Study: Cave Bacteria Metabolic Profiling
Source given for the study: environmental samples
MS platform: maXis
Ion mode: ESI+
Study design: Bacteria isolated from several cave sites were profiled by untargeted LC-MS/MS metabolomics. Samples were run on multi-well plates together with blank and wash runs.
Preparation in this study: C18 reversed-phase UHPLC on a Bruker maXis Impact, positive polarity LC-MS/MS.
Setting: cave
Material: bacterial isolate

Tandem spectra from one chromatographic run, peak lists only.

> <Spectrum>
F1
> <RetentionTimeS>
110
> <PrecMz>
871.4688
m/z | relative abundance
----- | -----
299.2576 | 100
274.9692 | 96
573.2191 | 36
300.2589 | 14
644.0112 | 13
256.9586 | 10
275.9716 | 9
230.1120 | 8
251.0786 | 8
871.4750 | 8
574.2197 | 8
869.4233 | 7
571.2054 | 7
297.2451 | 6
499.2175 | 5
195.0022 | 5
95.0879 | 5
553.1812 | 5
549.1180 | 5
349.0070 | 5
274.0907 | 4
244.1297 | 4
261.2411 | 4
455.2164 | 4
176.9941 | 4
555.2181 | 4
123.1147 | 4
569.2885 | 4

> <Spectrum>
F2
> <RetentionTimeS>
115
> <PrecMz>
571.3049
m/z | relative abundance
----- | -----
230.1135 | 100
215.1384 | 42
187.1076 | 38
243.1330 | 28
268.0924 | 21
428.2126 | 21
213.0865 | 14
331.1589 | 13
231.1160 | 12
217.1332 | 12
244.1302 | 10
286.1035 | 10
226.1192 | 9
120.0806 | 9
245.1290 | 8
216.1407 | 7
133.0597 | 7
197.1274 | 6
367.1590 | 6
329.1811 | 6
258.1075 | 5
217.0805 | 4
185.0548 | 4
240.0989 | 4
470.2390 | 4
198.1225 | 4
116.0717 | 3
269.0946 | 3

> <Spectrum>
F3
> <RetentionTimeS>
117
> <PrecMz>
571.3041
m/z | relative abundance
----- | -----
230.1137 | 100
187.1073 | 42
215.1388 | 41
243.1340 | 23
428.2125 | 21
268.0926 | 20
231.1146 | 15
217.1335 | 14
213.0873 | 13
331.1602 | 12
245.1270 | 11
244.1311 | 10
286.1024 | 9
197.1281 | 9
226.1188 | 8
120.0807 | 8
216.1418 | 8
258.1090 | 7
240.0974 | 7
133.0598 | 6
185.0547 | 6
86.0972 | 5
225.1225 | 5
116.0710 | 5
188.1125 | 4
339.1642 | 4
227.1042 | 4
198.1223 | 4

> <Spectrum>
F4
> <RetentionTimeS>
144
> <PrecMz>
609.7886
m/z | relative abundance
----- | -----
215.1391 | 100
244.1654 | 27
216.1420 | 16
217.1337 | 14
196.0607 | 10
277.0844 | 10
488.2846 | 9
167.0814 | 7
213.0868 | 5
226.1547 | 5
195.0767 | 5
169.1325 | 4
147.1129 | 4
259.0751 | 4
245.1669 | 4
185.0912 | 4
391.2319 | 3
489.2883 | 3
455.2131 | 3
129.1027 | 3
110.0711 | 3
338.1339 | 3
181.0965 | 3
218.1373 | 3
245.1279 | 3
292.1277 | 3
244.1276 | 3
521.2040 | 2

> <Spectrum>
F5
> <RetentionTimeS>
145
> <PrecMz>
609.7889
m/z | relative abundance
----- | -----
215.1391 | 100
244.1652 | 25
217.1329 | 13
488.2846 | 12
277.0852 | 11
216.1415 | 8
196.0608 | 7
213.0868 | 6
169.1328 | 5
259.0747 | 5
195.0765 | 5
147.1130 | 5
226.1554 | 5
167.0807 | 5
245.1689 | 4
310.1368 | 4
129.1016 | 4
338.1337 | 4
391.2320 | 3
181.0976 | 3
292.1278 | 3
185.0928 | 3
229.1174 | 3
245.1271 | 3
102.0551 | 3
218.1359 | 3
244.1264 | 3
209.0936 | 2

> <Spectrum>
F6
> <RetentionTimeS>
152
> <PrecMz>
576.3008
m/z | relative abundance
----- | -----
314.1709 | 100
217.1207 | 86
428.2138 | 52
266.1248 | 39
363.1772 | 37
235.1195 | 34
331.1607 | 30
110.0715 | 22
245.1285 | 21
120.0811 | 20
226.1188 | 19
315.1698 | 16
155.0927 | 16
500.2359 | 11
429.2151 | 11
419.7189 | 10
195.1139 | 10
573.3134 | 10
259.1349 | 10
218.1251 | 9
249.0973 | 9
183.1496 | 8
234.1082 | 7
101.0711 | 7
198.1234 | 7
216.0980 | 7
126.0555 | 6
364.1794 | 6

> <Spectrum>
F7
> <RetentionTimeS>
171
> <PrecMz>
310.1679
m/z | relative abundance
----- | -----
244.1662 | 100
147.1134 | 57
120.0815 | 56
217.1335 | 53
130.0871 | 44
129.1034 | 32
84.0817 | 23
300.1710 | 21
104.0538 | 21
226.1557 | 20
245.1687 | 13
245.1299 | 13
218.1367 | 8
227.1434 | 8
209.1287 | 7
153.1031 | 7
125.0707 | 7
121.0845 | 6
103.0552 | 6
148.1156 | 6
181.0975 | 5
115.0875 | 4
116.0701 | 4
183.1483 | 4
110.0733 | 3
101.1075 | 3
181.1347 | 3
131.0887 | 3

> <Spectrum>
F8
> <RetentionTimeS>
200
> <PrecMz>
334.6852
m/z | relative abundance
----- | -----
201.1244 | 100
167.0822 | 53
156.1026 | 39
212.1036 | 39
229.1554 | 38
184.1079 | 23
195.0771 | 22
141.1028 | 21
309.1450 | 19
125.0716 | 18
239.1394 | 15
86.0973 | 14
183.1497 | 10
202.1271 | 9
183.1131 | 8
139.0868 | 8
166.0868 | 7
263.1397 | 7
267.1345 | 5
150.0550 | 5
168.0846 | 5
142.0867 | 4
138.0921 | 4
264.1358 | 4
153.0662 | 4
96.0820 | 4
110.0242 | 4
326.1717 | 4

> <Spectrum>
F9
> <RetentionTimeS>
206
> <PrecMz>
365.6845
m/z | relative abundance
----- | -----
167.0825 | 100
244.1670 | 83
217.1345 | 40
147.1139 | 29
130.0869 | 24
129.1026 | 21
120.0817 | 21
226.1556 | 15
245.1684 | 12
84.0817 | 11
245.1288 | 10
104.0530 | 10
209.1283 | 9
122.0611 | 7
168.0853 | 6
218.1389 | 5
84.0462 | 5
227.1408 | 5
139.0867 | 5
195.0771 | 4
121.0837 | 3
215.0861 | 3
148.1160 | 3
94.0659 | 3
257.0981 | 3
246.1312 | 2
264.1342 | 2
115.0869 | 2

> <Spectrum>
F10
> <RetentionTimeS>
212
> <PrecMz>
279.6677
m/z | relative abundance
----- | -----
120.0809 | 100
171.1495 | 52
182.1178 | 30
199.1445 | 18
103.0548 | 18
263.1384 | 15
121.0842 | 10
169.1336 | 8
180.1023 | 8
172.1527 | 7
167.1187 | 6
166.0881 | 4
98.0604 | 4
135.1043 | 4
197.1278 | 4
264.1406 | 4
195.1131 | 3
183.1178 | 3
138.1271 | 3
93.0705 | 3
91.0542 | 2
201.1249 | 2
86.0966 | 2
110.0739 | 2
153.1424 | 2
107.0487 | 2

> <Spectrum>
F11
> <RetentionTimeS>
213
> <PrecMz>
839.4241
m/z | relative abundance
----- | -----
839.4344 | 100
595.3099 | 96
365.2179 | 96
337.2236 | 91
594.3239 | 64
284.1244 | 55
609.3368 | 42
643.3282 | 40
397.2075 | 40
596.3105 | 29
155.0821 | 23
230.1131 | 23
245.1283 | 22
231.0983 | 22
338.2263 | 21
252.1338 | 20
366.2203 | 19
326.2060 | 19
183.1490 | 19
496.2753 | 19
217.1324 | 18
610.3409 | 16
644.3328 | 15
360.1913 | 15
369.2128 | 14
581.3418 | 12
229.1548 | 10
742.3757 | 10

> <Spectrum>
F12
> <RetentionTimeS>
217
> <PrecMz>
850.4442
m/z | relative abundance
----- | -----
850.4445 | 100
257.1288 | 66
621.3386 | 48
230.1136 | 40
201.1389 | 29
229.1343 | 29
411.2026 | 25
593.3433 | 24
622.3420 | 21
349.2226 | 17
360.1915 | 17
258.1318 | 11
377.2181 | 11
245.1284 | 10
594.3452 | 9
132.0807 | 8
264.1342 | 7
412.2055 | 7
440.2484 | 6
383.2283 | 6
183.1484 | 6
508.2544 | 5
627.3497 | 5
606.3251 | 5
217.1334 | 5
361.1938 | 4
202.1414 | 4
623.3440 | 4

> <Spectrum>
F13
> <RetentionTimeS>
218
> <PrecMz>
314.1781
m/z | relative abundance
----- | -----
217.1339 | 100
245.1281 | 40
120.0813 | 35
155.0811 | 27
302.1492 | 11
218.1367 | 9
127.0871 | 7
103.0554 | 7
158.1010 | 5
257.1259 | 5
165.0761 | 5
219.1400 | 5
229.1549 | 5
116.0724 | 5
263.1357 | 4
146.0575 | 4
195.1122 | 4
171.1112 | 4
246.1331 | 4
303.1552 | 3
263.0852 | 3
148.0772 | 3
133.0873 | 3
110.0736 | 3
121.0842 | 3
156.0865 | 3
109.0679 | 3
155.1090 | 3

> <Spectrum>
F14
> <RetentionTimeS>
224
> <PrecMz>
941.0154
m/z | relative abundance
----- | -----
229.1553 | 100
530.2975 | 44
531.3004 | 17
230.1576 | 14
155.0814 | 12
376.2228 | 10
302.1488 | 9
437.2037 | 6
215.1397 | 5
399.2015 | 5
550.2864 | 5
272.1597 | 5
127.0866 | 4
447.2244 | 4
385.2447 | 4
409.2068 | 4
532.3036 | 3
607.3086 | 3
120.0801 | 3
284.1378 | 3
581.3627 | 3
326.2066 | 3
230.1125 | 2
274.1550 | 2
245.1266 | 2
169.1327 | 2

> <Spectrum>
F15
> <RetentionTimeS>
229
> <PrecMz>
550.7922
m/z | relative abundance
----- | -----
230.1142 | 100
337.2234 | 36
155.0818 | 33
183.1496 | 31
136.0763 | 30
217.1338 | 21
213.0873 | 19
235.1447 | 19
365.2183 | 18
252.1342 | 14
245.1286 | 13
231.1164 | 9
263.1389 | 9
240.1702 | 9
338.2262 | 7
399.2029 | 7
133.0611 | 6
211.1439 | 4
366.2211 | 4
236.1464 | 3
184.1522 | 3
127.0867 | 3
218.1371 | 3
120.0805 | 3
360.1905 | 3
137.0785 | 3
246.1324 | 3
484.2906 | 2

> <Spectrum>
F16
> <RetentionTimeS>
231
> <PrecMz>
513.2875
m/z | relative abundance
----- | -----
245.1158 | 100
342.1813 | 50
217.1338 | 42
455.2646 | 39
171.1491 | 36
120.0810 | 34
427.2693 | 25
195.1131 | 22
472.2905 | 18
358.2112 | 16
209.0917 | 13
126.0551 | 13
246.1204 | 11
343.1838 | 11
167.1174 | 11
456.2679 | 11
227.1029 | 9
199.1441 | 9
486.2704 | 8
181.0969 | 7
233.1643 | 7
148.0605 | 7
355.1618 | 6
473.2916 | 6
218.1373 | 6
375.2389 | 5
98.0606 | 5
428.2726 | 5

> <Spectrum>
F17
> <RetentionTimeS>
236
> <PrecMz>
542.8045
m/z | relative abundance
----- | -----
263.1389 | 100
360.1914 | 65
197.1283 | 43
230.1131 | 31
169.1337 | 30
264.1409 | 24
296.1960 | 23
361.1946 | 17
331.1609 | 14
119.0814 | 12
298.1765 | 12
397.2445 | 9
213.0878 | 8
280.1653 | 7
229.1542 | 7
199.1068 | 6
195.0773 | 6
395.2635 | 6
202.1190 | 6
212.1026 | 6
195.1118 | 5
126.0550 | 5
198.1304 | 5
120.0822 | 5
297.1985 | 4
527.2814 | 4
313.1516 | 4
171.1126 | 4

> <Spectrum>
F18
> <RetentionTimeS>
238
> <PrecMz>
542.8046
m/z | relative abundance
----- | -----
263.1386 | 100
360.1909 | 70
197.1285 | 42
230.1129 | 32
296.1958 | 29
169.1336 | 25
254.0919 | 25
282.0858 | 18
264.1434 | 16
298.1753 | 16
119.0817 | 15
361.1938 | 14
331.1595 | 14
264.0760 | 12
116.0704 | 11
199.1085 | 10
213.0877 | 10
527.2823 | 10
195.1117 | 9
229.1530 | 8
217.1310 | 8
280.1666 | 8
120.0803 | 7
395.2628 | 7
212.1030 | 7
397.2475 | 7
252.0787 | 7
181.0962 | 7

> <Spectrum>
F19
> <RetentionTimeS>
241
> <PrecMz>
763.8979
m/z | relative abundance
----- | -----
244.1292 | 100
147.0763 | 24
245.1310 | 15
337.2227 | 13
365.2180 | 12
326.2058 | 10
656.3228 | 10
263.1387 | 8
217.1330 | 8
229.1548 | 7
235.1434 | 6
360.1904 | 6
609.3357 | 6
183.1492 | 5
227.1023 | 5
230.1129 | 5
136.0764 | 5
538.3586 | 4
413.2021 | 4
211.1421 | 4
357.2115 | 4
252.1351 | 4
155.0814 | 4
366.2200 | 3
338.2227 | 3
657.3203 | 3
300.1183 | 3
246.1354 | 3

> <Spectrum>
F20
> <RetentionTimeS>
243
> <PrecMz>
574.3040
m/z | relative abundance
----- | -----
229.1542 | 100
187.1067 | 60
116.0711 | 34
110.0711 | 33
198.0869 | 31
183.1485 | 30
215.1381 | 22
155.0818 | 22
217.1335 | 21
263.1385 | 20
251.1488 | 17
230.1576 | 15
127.0868 | 15
317.1608 | 14
142.0862 | 14
215.1028 | 14
223.1577 | 13
245.1248 | 13
120.0806 | 11
274.1562 | 11
244.1283 | 11
181.0594 | 10
211.1443 | 10
216.1215 | 9
261.1575 | 9
474.7449 | 9
361.1975 | 8
495.2158 | 8

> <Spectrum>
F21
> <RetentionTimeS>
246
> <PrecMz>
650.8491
m/z | relative abundance
----- | -----
230.1138 | 100
201.1231 | 46
173.1287 | 27
337.2227 | 25
183.1495 | 23
300.1910 | 21
365.2181 | 20
155.0827 | 15
213.0872 | 14
217.1337 | 12
245.1287 | 11
594.3228 | 10
252.1336 | 10
609.3356 | 9
229.1537 | 9
211.1439 | 8
231.1150 | 7
263.1382 | 7
136.0753 | 7
338.2246 | 6
133.0617 | 6
399.2043 | 5
326.2042 | 5
116.0705 | 5
366.2193 | 5
202.1255 | 5
301.1918 | 5
184.1507 | 5

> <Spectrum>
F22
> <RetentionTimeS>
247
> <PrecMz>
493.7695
m/z | relative abundance
----- | -----
217.1329 | 100
136.0757 | 95
116.0703 | 93
155.0817 | 88
245.1271 | 75
183.1494 | 75
337.2212 | 70
399.2029 | 42
252.1341 | 34
235.1432 | 33
229.1533 | 30
365.2169 | 28
263.1385 | 27
240.1702 | 23
127.0866 | 22
120.0810 | 19
218.1350 | 18
137.0790 | 16
302.1497 | 16
211.1458 | 14
360.1905 | 13
110.0715 | 12
480.2758 | 12
264.1415 | 12
246.1287 | 12
254.1505 | 11
338.2267 | 11
371.2062 | 11

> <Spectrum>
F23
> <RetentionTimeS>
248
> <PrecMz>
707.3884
m/z | relative abundance
----- | -----
360.1911 | 100
263.1385 | 44
186.1248 | 35
183.1480 | 31
361.1933 | 29
229.1553 | 27
326.2051 | 24
211.1453 | 23
266.1493 | 20
116.0716 | 16
245.1294 | 15
244.1289 | 14
197.1276 | 13
169.0977 | 13
381.6917 | 12
219.1485 | 12
302.1508 | 12
600.8329 | 12
507.2616 | 11
284.1233 | 11
213.1215 | 10
169.1329 | 10
397.2078 | 10
264.1410 | 10
215.1394 | 10
230.1139 | 9
601.3338 | 9
247.1431 | 9

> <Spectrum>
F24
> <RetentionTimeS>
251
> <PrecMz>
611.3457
m/z | relative abundance
----- | -----
245.1122 | 100
201.1234 | 61
212.1031 | 58
116.0713 | 47
197.1284 | 44
296.1931 | 44
229.1549 | 40
183.1495 | 34
110.0719 | 32
455.2588 | 30
215.1399 | 28
217.1328 | 27
348.1999 | 27
211.1443 | 27
169.1325 | 26
422.2323 | 25
174.0658 | 24
326.2054 | 21
461.2822 | 21
609.3071 | 20
608.3028 | 20
155.0786 | 19
342.1816 | 19
246.1174 | 19
583.3223 | 19
244.1283 | 18
259.1551 | 18
167.0819 | 18

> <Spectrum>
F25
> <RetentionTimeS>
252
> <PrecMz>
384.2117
m/z | relative abundance
----- | -----
266.1644 | 100
127.0878 | 31
120.0809 | 27
207.1126 | 27
155.0778 | 18
364.1225 | 18
182.0816 | 18
384.2106 | 17
197.0931 | 16
267.1672 | 15
116.0705 | 15
236.1183 | 15
199.1067 | 14
110.0721 | 14
140.0344 | 13
130.0639 | 12
312.1708 | 12
167.1212 | 12
211.1433 | 11
217.1365 | 11
139.0520 | 11
263.1204 | 11
237.1281 | 10
130.0851 | 10
233.1313 | 10
272.1334 | 10
184.0767 | 10
129.1022 | 10

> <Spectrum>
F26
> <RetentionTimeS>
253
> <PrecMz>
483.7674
m/z | relative abundance
----- | -----
169.1334 | 100
197.1279 | 98
263.1382 | 98
296.1950 | 70
360.1902 | 58
395.2639 | 34
409.2065 | 33
381.2110 | 28
310.1386 | 27
140.0700 | 26
188.1421 | 21
292.1266 | 20
215.1378 | 19
170.1364 | 18
120.0807 | 18
393.2478 | 16
198.1303 | 16
264.1403 | 16
273.1577 | 16
185.0930 | 14
396.2678 | 13
245.1643 | 12
367.2671 | 12
294.1801 | 12
195.1116 | 11
361.1941 | 11
184.1377 | 10
297.1998 | 10

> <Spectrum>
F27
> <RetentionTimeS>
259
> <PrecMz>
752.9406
m/z | relative abundance
----- | -----
360.1908 | 100
263.1381 | 53
361.1938 | 19
264.1422 | 8
211.1434 | 6
183.1488 | 6
195.1116 | 5
751.4334 | 5
638.3500 | 5
126.0538 | 5
197.1270 | 4
229.1557 | 4
409.2423 | 4
308.1952 | 4
230.1144 | 3
296.1953 | 3
244.1275 | 3
537.3022 | 3
459.2589 | 3
620.3384 | 3
733.4193 | 2
167.1171 | 2
169.1327 | 2
166.0839 | 2

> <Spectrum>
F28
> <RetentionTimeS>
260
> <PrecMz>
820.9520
m/z | relative abundance
----- | -----
360.1906 | 100
707.3887 | 37
707.8919 | 35
263.1383 | 35
200.1392 | 25
361.1945 | 25
244.1290 | 19
229.1525 | 15
708.3946 | 14
183.1482 | 13
337.2215 | 11
264.1411 | 11
793.4195 | 10
228.1340 | 10
116.0714 | 8
326.2051 | 7
197.1270 | 7
230.1138 | 7
120.0805 | 7
245.1284 | 7
185.0932 | 6
365.2180 | 6
195.1119 | 6
155.0827 | 6
794.4199 | 6
201.1394 | 6
126.0552 | 6
382.1728 | 6

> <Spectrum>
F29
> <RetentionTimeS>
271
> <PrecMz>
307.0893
m/z | relative abundance
----- | -----
307.0891 | 100
182.0835 | 49
183.0905 | 30
181.0764 | 9
125.0072 | 8
155.0720 | 6
135.1172 | 5
167.0552 | 5
185.0719 | 5
184.0946 | 4
213.0485 | 4
161.0735 | 4
107.0847 | 4
194.1164 | 4
203.1178 | 4
122.1036 | 3
279.1631 | 3
108.0426 | 3
305.1443 | 3
110.0724 | 3
97.0130 | 3
149.0974 | 3
136.1236 | 3
146.1053 | 3
156.0850 | 3
218.1307 | 3
93.0754 | 3
95.0855 | 3

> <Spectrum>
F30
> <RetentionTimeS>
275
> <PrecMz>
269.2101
m/z | relative abundance
----- | -----
167.0605 | 100
185.0705 | 47
110.0692 | 13
140.0505 | 12
224.0832 | 11
103.0545 | 8
120.0792 | 8
213.0674 | 8
186.0718 | 7
91.0524 | 7
168.0618 | 6
235.0907 | 6
195.0566 | 6
129.1017 | 6
134.0627 | 6
141.0496 | 5
97.9707 | 5
196.0583 | 5
84.0817 | 5
159.0977 | 5
97.1128 | 5
154.1096 | 5
169.0638 | 5
210.1436 | 4
93.0460 | 4
105.0369 | 4
149.1362 | 4
121.0875 | 4

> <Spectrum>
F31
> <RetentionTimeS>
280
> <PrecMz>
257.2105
m/z | relative abundance
----- | -----
181.0753 | 100
227.0816 | 57
209.0695 | 55
154.0641 | 32
182.0811 | 27
210.0727 | 26
228.0839 | 22
110.0718 | 9
155.0684 | 7
119.0882 | 7
109.0995 | 6
183.0631 | 6
180.0657 | 6
127.0527 | 5
255.0670 | 5
109.0657 | 5
105.0700 | 5
123.1173 | 5
107.0449 | 5
91.0576 | 4
112.0775 | 4
146.0285 | 4
240.1371 | 4
121.0966 | 4
95.0907 | 4
134.0512 | 4
136.0887 | 4
85.0671 | 4

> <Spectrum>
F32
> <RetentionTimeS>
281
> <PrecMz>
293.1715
m/z | relative abundance
----- | -----
293.1706 | 100
246.0381 | 29
245.0462 | 21
217.0133 | 19
214.0600 | 15
216.0133 | 15
218.0074 | 12
244.0420 | 11
291.0480 | 11
202.0312 | 9
132.0450 | 9
212.0675 | 8
130.0676 | 8
223.0814 | 8
185.0715 | 8
230.0344 | 7
84.0434 | 7
184.0706 | 7
247.0426 | 7
219.0944 | 7
134.0373 | 7
211.1512 | 7
133.0255 | 6
116.0449 | 6
166.1199 | 6
118.0631 | 6
149.0220 | 6
211.0590 | 6

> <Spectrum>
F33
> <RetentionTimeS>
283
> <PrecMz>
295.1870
m/z | relative abundance
----- | -----
295.1868 | 100
293.1676 | 41
169.0766 | 13
151.1112 | 12
103.0546 | 11
157.0997 | 11
250.0980 | 10
126.0926 | 9
97.8762 | 8
159.0114 | 8
188.0208 | 8
120.0792 | 8
130.1060 | 8
96.0754 | 8
110.0710 | 8
153.0975 | 8
151.0648 | 8
205.0884 | 8
119.0855 | 7
222.2094 | 7
236.1186 | 7
172.0359 | 7
95.0358 | 7
147.0654 | 7
123.1136 | 7
202.1075 | 7
207.1001 | 7
173.0986 | 7

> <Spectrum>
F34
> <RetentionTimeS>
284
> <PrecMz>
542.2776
m/z | relative abundance
----- | -----
229.1542 | 100
116.0701 | 52
136.0762 | 38
155.0799 | 38
475.2169 | 36
217.1322 | 34
233.1405 | 32
213.0871 | 32
261.1327 | 30
187.1059 | 27
183.1497 | 23
284.1595 | 20
337.2222 | 20
255.1134 | 19
245.1277 | 19
120.0554 | 18
283.1050 | 17
365.1617 | 17
215.0602 | 16
292.1091 | 16
120.0797 | 16
188.1129 | 15
312.1551 | 15
358.1901 | 14
365.2159 | 14
184.1500 | 14
130.0681 | 13
457.2021 | 13

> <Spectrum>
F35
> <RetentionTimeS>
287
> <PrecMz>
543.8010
m/z | relative abundance
----- | -----
353.2286 | 100
116.0712 | 55
183.1492 | 49
120.0814 | 48
261.1303 | 47
312.1578 | 46
233.1368 | 46
229.1534 | 43
110.0707 | 37
136.0756 | 35
192.1382 | 33
213.0891 | 31
185.0942 | 30
252.0762 | 30
253.0765 | 29
155.0826 | 29
296.1020 | 26
120.0550 | 24
214.1156 | 23
355.1858 | 22
354.2321 | 21
245.1266 | 21
337.2226 | 21
188.1055 | 21
217.1322 | 21
360.1870 | 20
284.1612 | 20
313.1505 | 19

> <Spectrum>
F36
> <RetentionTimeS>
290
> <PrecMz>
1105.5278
m/z | relative abundance
----- | -----
1105.5287 | 100
360.1885 | 10
1084.5428 | 9
229.1557 | 7
230.1100 | 6
595.3138 | 4
244.1292 | 4
203.1028 | 4
338.2263 | 4
561.7514 | 4
215.1378 | 4
344.1712 | 3
87.1022 | 3
168.0497 | 3
227.1021 | 3
86.0968 | 3
789.8789 | 3
342.1732 | 3
383.2318 | 3
211.1489 | 3
738.8452 | 3
759.8205 | 3
692.1727 | 3
292.1672 | 3
513.3011 | 3
300.0912 | 3
399.2112 | 3
477.2281 | 3

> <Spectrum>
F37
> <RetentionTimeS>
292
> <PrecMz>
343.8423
m/z | relative abundance
----- | -----
110.0708 | 100
244.1620 | 23
230.1034 | 22
266.1583 | 18
307.1357 | 16
203.0940 | 14
300.1817 | 14
202.1149 | 12
195.1188 | 12
122.0703 | 11
155.0998 | 11
240.1217 | 11
130.0650 | 11
217.1322 | 11
309.1669 | 11
250.1234 | 11
138.0879 | 11
150.0869 | 11
308.1413 | 10
171.0182 | 10
267.1044 | 10
231.1202 | 10
101.0760 | 10
162.0513 | 10
286.1441 | 9
323.1224 | 9
139.1223 | 9
310.1474 | 9

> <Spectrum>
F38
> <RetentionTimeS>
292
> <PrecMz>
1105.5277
m/z | relative abundance
----- | -----
1105.5288 | 100
229.1521 | 6
360.1878 | 5
428.2105 | 3
507.2350 | 3
244.1333 | 3
962.8702 | 3
311.2147 | 3
325.0993 | 3
314.1640 | 3
230.0769 | 3
542.2822 | 3
693.8534 | 3
750.5454 | 3
1020.3245 | 3
120.0489 | 3
545.2070 | 3
826.5925 | 3
629.3596 | 3
631.2310 | 3
1084.5646 | 3
127.0387 | 3
288.1179 | 3
351.2148 | 3
519.2573 | 3
384.1686 | 2
422.2639 | 2
155.0809 | 2

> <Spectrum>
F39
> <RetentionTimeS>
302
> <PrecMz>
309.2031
m/z | relative abundance
----- | -----
309.2034 | 100
84.0453 | 27
184.0734 | 18
110.0710 | 14
119.0480 | 14
120.0852 | 13
192.0709 | 13
99.0894 | 12
149.0609 | 12
280.1037 | 12
136.0609 | 12
156.0622 | 12
172.0908 | 12
114.1216 | 12
121.0331 | 12
152.1442 | 12
182.1422 | 12
214.1113 | 11
127.0789 | 11
264.1659 | 11
211.1417 | 11
261.0864 | 11
195.0409 | 11
207.0688 | 11
147.0778 | 11
149.1030 | 11
262.1186 | 11
291.2505 | 11

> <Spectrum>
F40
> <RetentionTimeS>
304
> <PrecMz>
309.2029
m/z | relative abundance
----- | -----
309.2021 | 100
91.0519 | 21
224.0416 | 16
84.0453 | 12
186.0853 | 12
307.1883 | 12
130.1061 | 12
214.0603 | 11
155.0437 | 11
107.0882 | 11
169.0656 | 11
191.0887 | 11
219.1858 | 11
242.1372 | 11
148.0848 | 10
197.0621 | 10
201.1114 | 10
125.0592 | 10
133.1024 | 10
143.0390 | 10
166.1277 | 10
105.0715 | 10
181.1109 | 10
234.1377 | 10
176.0112 | 9
287.0660 | 9
168.0909 | 9
103.0540 | 9

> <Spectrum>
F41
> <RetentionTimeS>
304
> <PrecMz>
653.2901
m/z | relative abundance
----- | -----
324.0963 | 100
326.2076 | 56
298.1507 | 54
213.0616 | 36
296.1003 | 24
229.1538 | 22
437.1816 | 20
120.0750 | 19
110.0715 | 19
183.1472 | 17
212.0835 | 17
326.1422 | 17
297.1344 | 17
225.0638 | 16
217.1170 | 15
325.1037 | 15
296.1986 | 13
597.3005 | 13
173.1267 | 13
302.1413 | 12
233.1928 | 12
325.1694 | 12
441.3036 | 12
213.1176 | 12
280.1461 | 12
281.1362 | 11
244.1283 | 11
299.1596 | 11

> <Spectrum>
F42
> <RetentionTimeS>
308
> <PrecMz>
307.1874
m/z | relative abundance
----- | -----
307.1870 | 100
103.0531 | 10
95.0854 | 8
92.0637 | 8
205.1026 | 7
110.0770 | 6
91.0538 | 6
173.1380 | 6
209.1535 | 6
284.2038 | 6
221.0407 | 5
179.0835 | 5
220.0607 | 5
252.1361 | 5
149.1362 | 5
214.8841 | 5
253.1279 | 5
273.1875 | 5
84.0799 | 5
187.0736 | 5
233.0653 | 5
300.9504 | 5
178.0954 | 5
252.9100 | 5
289.1038 | 5
120.0620 | 4
220.8812 | 4
299.0500 | 4

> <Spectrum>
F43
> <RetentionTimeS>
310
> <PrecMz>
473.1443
m/z | relative abundance
----- | -----
409.1718 | 100
473.1434 | 82
330.1221 | 25
410.1766 | 19
331.1312 | 11
409.2321 | 8
327.1776 | 7
324.0964 | 6
149.0342 | 6
411.1772 | 6
105.0663 | 6
95.0456 | 6
110.0685 | 5
120.0816 | 5
175.0236 | 5
364.2294 | 5
107.0469 | 5
324.6585 | 5
303.1198 | 5
201.1367 | 5
275.0798 | 5
365.0037 | 5
460.4475 | 5
86.0728 | 5
147.1151 | 5
224.0770 | 4
140.0616 | 4
401.7170 | 4

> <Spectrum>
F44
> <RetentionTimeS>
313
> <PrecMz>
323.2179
m/z | relative abundance
----- | -----
323.2187 | 100
95.0844 | 18
212.0803 | 17
321.1785 | 16
110.0699 | 15
145.0979 | 14
119.0862 | 13
109.1036 | 12
195.0992 | 12
199.1514 | 12
117.0729 | 12
129.0999 | 12
208.0998 | 12
121.0747 | 12
230.8009 | 12
84.0799 | 12
138.0653 | 11
265.0583 | 11
133.0995 | 11
307.2172 | 11
97.1003 | 11
305.1670 | 11
288.1696 | 11
207.1146 | 10
211.1158 | 10
158.1104 | 10
169.0741 | 10
171.0155 | 10

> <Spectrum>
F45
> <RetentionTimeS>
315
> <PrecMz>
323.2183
m/z | relative abundance
----- | -----
323.2177 | 100
285.1105 | 19
104.0552 | 18
219.0828 | 17
221.8927 | 17
272.9202 | 16
115.0344 | 16
250.2333 | 16
304.1438 | 15
135.0311 | 15
192.1012 | 15
209.1577 | 15
236.7638 | 15
272.1371 | 15
156.0504 | 14
133.0657 | 14
111.0920 | 14
152.0413 | 14
186.0257 | 14
95.0902 | 14
132.0861 | 14
152.1540 | 14
103.0540 | 13
211.1158 | 13
265.1846 | 13
267.9431 | 13
146.0428 | 13
248.8768 | 13

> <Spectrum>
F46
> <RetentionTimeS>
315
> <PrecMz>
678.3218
m/z | relative abundance
----- | -----
325.1287 | 100
183.1484 | 95
211.1428 | 81
353.1230 | 70
326.2071 | 33
258.0505 | 33
116.0697 | 29
240.0388 | 22
450.1761 | 20
326.1314 | 20
229.1538 | 16
354.1276 | 11
184.1505 | 10
259.0525 | 8
329.1497 | 8
451.1764 | 8
201.0832 | 7
563.2595 | 7
212.1441 | 6
324.2030 | 6
257.0648 | 6
244.1344 | 6
259.0925 | 6
532.2730 | 6
348.2020 | 5
185.0888 | 5
352.2016 | 5
213.1266 | 5

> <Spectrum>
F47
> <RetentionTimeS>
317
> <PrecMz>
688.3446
m/z | relative abundance
----- | -----
335.1469 | 100
211.1433 | 66
363.1444 | 46
336.1492 | 40
229.1514 | 34
183.1479 | 30
268.0712 | 27
415.2188 | 21
274.0357 | 20
602.0230 | 19
325.1637 | 19
186.0853 | 18
213.0871 | 16
326.2073 | 15
110.0747 | 15
585.2798 | 15
240.0785 | 14
507.7049 | 14
524.7805 | 14
129.1051 | 14
307.0950 | 14
429.2747 | 14
460.1962 | 14
644.2314 | 14
270.1797 | 14
376.6743 | 14
84.0835 | 14
209.1046 | 13

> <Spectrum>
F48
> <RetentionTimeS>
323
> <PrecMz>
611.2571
m/z | relative abundance
----- | -----
285.2416 | 100
286.2432 | 27
266.1282 | 11
229.2163 | 8
287.2510 | 6
137.1311 | 5
294.1215 | 5
123.1177 | 4
309.1959 | 4
85.1007 | 4
173.0204 | 4
360.2083 | 4
111.1150 | 4
247.2237 | 3
229.1494 | 3
332.2143 | 3
84.0799 | 3
116.0707 | 3
229.0461 | 3
211.0362 | 3
263.1447 | 3
309.0142 | 3
120.0772 | 3
270.2060 | 3
173.1564 | 3
230.1070 | 3
97.0967 | 3
87.0882 | 2

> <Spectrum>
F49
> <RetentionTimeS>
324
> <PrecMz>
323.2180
m/z | relative abundance
----- | -----
323.2166 | 100
321.2024 | 62
107.0881 | 17
110.0769 | 15
86.0987 | 14
290.9296 | 14
200.0333 | 12
181.0360 | 11
173.1512 | 11
176.0798 | 11
168.0703 | 10
202.1217 | 10
228.1483 | 10
291.1692 | 10
201.2101 | 10
119.0860 | 10
140.0475 | 10
198.0394 | 10
237.1402 | 10
160.0509 | 10
163.1488 | 10
294.1207 | 10
105.9270 | 10
289.1985 | 9
154.9398 | 9
218.0338 | 9
295.1238 | 9
298.1467 | 9

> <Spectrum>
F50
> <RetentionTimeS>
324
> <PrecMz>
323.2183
m/z | relative abundance
----- | -----
323.2163 | 100
321.1973 | 35
154.9424 | 14
252.2024 | 10
321.2899 | 9
161.1315 | 9
253.0975 | 9
283.0991 | 9
285.0004 | 8
120.0924 | 8
157.0998 | 8
179.0702 | 8
186.0040 | 8
98.9925 | 8
134.0972 | 8
166.0867 | 8
292.0754 | 8
124.0675 | 8
251.1019 | 8
212.0207 | 8
171.1066 | 8
81.0439 | 7
156.0254 | 7
317.1159 | 7
185.0888 | 7
215.0852 | 7
102.9511 | 7
258.1272 | 7

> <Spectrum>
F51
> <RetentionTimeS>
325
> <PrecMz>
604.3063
m/z | relative abundance
----- | -----
271.2258 | 100
162.0764 | 48
274.9682 | 28
272.2295 | 21
144.0668 | 10
318.0111 | 10
155.0085 | 9
173.0203 | 9
247.0597 | 9
285.2393 | 8
163.0779 | 6
407.2228 | 6
110.0727 | 6
324.2272 | 5
179.1793 | 5
604.3020 | 5
466.7003 | 5
323.2196 | 4
156.0179 | 4
260.1366 | 4
109.1017 | 4
351.1895 | 4
237.1337 | 4
146.0734 | 4
165.0560 | 4
123.1169 | 4
238.9465 | 4
255.8965 | 3
